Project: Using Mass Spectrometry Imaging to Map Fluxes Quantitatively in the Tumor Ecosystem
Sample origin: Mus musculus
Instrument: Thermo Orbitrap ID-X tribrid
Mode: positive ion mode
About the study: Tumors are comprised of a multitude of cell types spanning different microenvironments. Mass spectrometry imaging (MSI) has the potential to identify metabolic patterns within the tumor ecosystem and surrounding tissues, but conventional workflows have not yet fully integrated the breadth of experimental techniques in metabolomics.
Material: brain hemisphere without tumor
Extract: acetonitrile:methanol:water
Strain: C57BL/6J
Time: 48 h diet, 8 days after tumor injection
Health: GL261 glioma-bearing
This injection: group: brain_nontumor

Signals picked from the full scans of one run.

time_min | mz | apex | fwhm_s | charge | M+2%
1.16 | 212.091 | 1.2e5 | 7 | - | -
1.28 | 92.037 | 5.7e5 | 9 | - | -
1.28 | 92.036 | 1.7e5 | 9 | - | -
1.31 | 123.055 | 6.4e6 | 15 | 1 | -
1.31 | 123.054 | 1.6e6 | 7 | 1 | 1
1.31 | 80.049 | 2.0e5 | 24 | - | -
1.41 | 79.042 | 1.4e5 | 28 | - | -
1.44 | 124.059 | 2.2e5 | 17 | 1 | -
1.44 | 81.045 | 1.4e5 | 24 | - | -
1.63 | 122.097 | 1.1e6 | 9 | - | -
1.63 | 79.042 | 1.7e5 | 9 | - | -
1.63 | 91.029 | 1.6e5 | 50 | - | -
1.63 | 81.045 | 1.6e5 | 11 | - | -
1.69 | 122.095 | 2.1e5 | 13 | - | -
1.72 | 122.096 | 1.3e6 | 9 | 1 | -
1.72 | 92.037 | 8.0e5 | 28 | - | -
1.72 | 79.042 | 1.6e5 | 9 | 1 | -
1.75 | 524.371 | 2.0e5 | 15 | 1 | 9
1.75 | 522.356 | 1.8e5 | 15 | 1 | 6
1.78 | 300.290 | 1.8e5 | 13 | 1 | 6
1.78 | 482.324 | 1.2e5 | 13 | 1 | -
1.78 | 282.279 | 1.2e5 | 13 | 1 | -
1.81 | 123.055 | 3.5e6 | 9 | - | -
1.81 | 122.097 | 1.2e6 | 7 | 1 | -
1.81 | 496.340 | 9.3e5 | 11 | 1 | 6
1.81 | 499.350 | 2.1e5 | 11 | 1 | 8
1.81 | 136.112 | 9.2e4 | 11 | 1 | -
1.81 | 298.274 | 9.0e4 | 9 | 1 | -
1.84 | 80.049 | 7.4e5 | 7 | 1 | 1
1.84 | 80.049 | 1.9e5 | 7 | - | -
1.84 | 229.155 | 1.1e5 | 5 | - | -
1.87 | 271.075 | 5.1e5 | 5 | - | -
1.87 | 298.097 | 2.9e5 | 5 | - | -
1.87 | 92.036 | 2.1e5 | 14 | - | -
1.90 | 92.037 | 8.2e5 | 11 | - | -
1.90 | 79.042 | 1.8e5 | 21 | - | -
1.93 | 81.045 | 1.7e5 | 20 | 1 | -
1.93 | 250.093 | 1.0e5 | 7 | 1 | -
1.96 | 220.118 | 2.8e6 | 13 | 1 | 1
1.96 | 202.107 | 2.1e5 | 11 | 1 | -
1.96 | 184.097 | 8.3e4 | 13 | 1 | -
1.99 | 220.115 | 4.2e5 | 9 | 1 | 5
2.05 | 92.037 | 7.2e5 | 7 | - | -
2.05 | 122.096 | 1.3e5 | 5 | - | -
2.08 | 81.045 | 1.7e5 | 22 | 1 | -
2.14 | 136.062 | 9.4e4 | 11 | - | -
2.14 | 171.076 | 9.3e4 | 16 | 1 | -
2.17 | 246.170 | 9.4e4 | 16 | 1 | 11
2.20 | 92.037 | 6.8e5 | 11 | - | -
2.23 | 136.062 | 1.6e5 | 5 | - | -
2.26 | 141.065 | 8.8e4 | 9 | 1 | -
2.29 | 122.096 | 1.2e5 | 18 | 1 | -
2.39 | 141.066 | 3.1e5 | 15 | 1 | -
2.39 | 81.045 | 1.8e5 | 22 | - | -
2.42 | 79.042 | 1.7e5 | 31 | - | -
2.42 | 91.029 | 1.7e5 | 62 | - | -
2.42 | 122.096 | 1.4e5 | 20 | - | -
2.48 | 137.065 | 1.5e5 | 7 | - | -
2.54 | 92.036 | 1.5e5 | 18 | - | -
2.54 | 234.161 | 1.2e5 | 16 | - | -
2.54 | 232.154 | 1.0e5 | 18 | - | -
2.57 | 272.113 | 2.0e5 | 9 | - | -
2.57 | 271.109 | 1.6e5 | 9 | - | -
2.57 | 136.059 | 1.6e5 | 13 | 1 | -
2.57 | 278.137 | 1.1e5 | 16 | - | -
2.57 | 276.126 | 1.0e5 | 18 | - | -
2.60 | 136.062 | 6.2e6 | 9 | 1 | 8
2.60 | 268.100 | 2.0e6 | 21 | 1 | 5
2.60 | 273.116 | 1.1e6 | 20 | 1 | 16
2.60 | 268.098 | 5.7e5 | 20 | 1 | 18
2.63 | 269.101 | 4.9e5 | 16 | 1 | 11
2.63 | 268.096 | 2.5e5 | 20 | 1 | 12
2.63 | 273.114 | 2.5e5 | 20 | 1 | 19
2.63 | 273.112 | 1.2e5 | 18 | - | -
2.63 | 236.168 | 1.1e5 | 16 | - | -
2.63 | 140.075 | 1.1e5 | 14 | 1 | -
2.63 | 67.026 | 9.2e4 | 20 | - | -
2.66 | 268.104 | 2.5e7 | 16 | 1 | 8
2.66 | 273.121 | 1.3e7 | 16 | 1 | 20
2.66 | 272.117 | 2.8e6 | 16 | - | -
2.66 | 271.114 | 2.3e6 | 16 | - | -
2.66 | 276.131 | 1.6e6 | 16 | - | -
2.66 | 92.037 | 8.6e5 | 25 | - | -
2.66 | 277.134 | 6.0e5 | 14 | - | -
2.66 | 139.072 | 2.4e5 | 12 | - | -
2.66 | 274.117 | 2.2e5 | 12 | 1 | 28
2.66 | 173.477 | 1.3e5 | 14 | - | -
2.66 | 479.192 | 1.1e5 | 16 | - | -
2.66 | 201.039 | 9.5e4 | 16 | - | -
2.66 | 137.059 | 9.2e4 | 9 | - | -
2.69 | 173.478 | 9.6e4 | 25 | - | -
2.75 | 270.106 | 8.9e4 | 20 | - | -
2.81 | 114.066 | 1.6e6 | 7 | 1 | 1
2.81 | 114.065 | 2.7e5 | 7 | 1 | 4
2.81 | 79.042 | 1.4e5 | 11 | - | -
2.84 | 92.037 | 7.8e5 | 9 | - | -
2.84 | 92.036 | 1.7e5 | 7 | - | -
2.99 | 114.066 | 1.2e6 | 11 | - | -
2.99 | 122.096 | 1.5e5 | 13 | - | -
3.02 | 92.037 | 7.3e5 | 25 | 1 | -
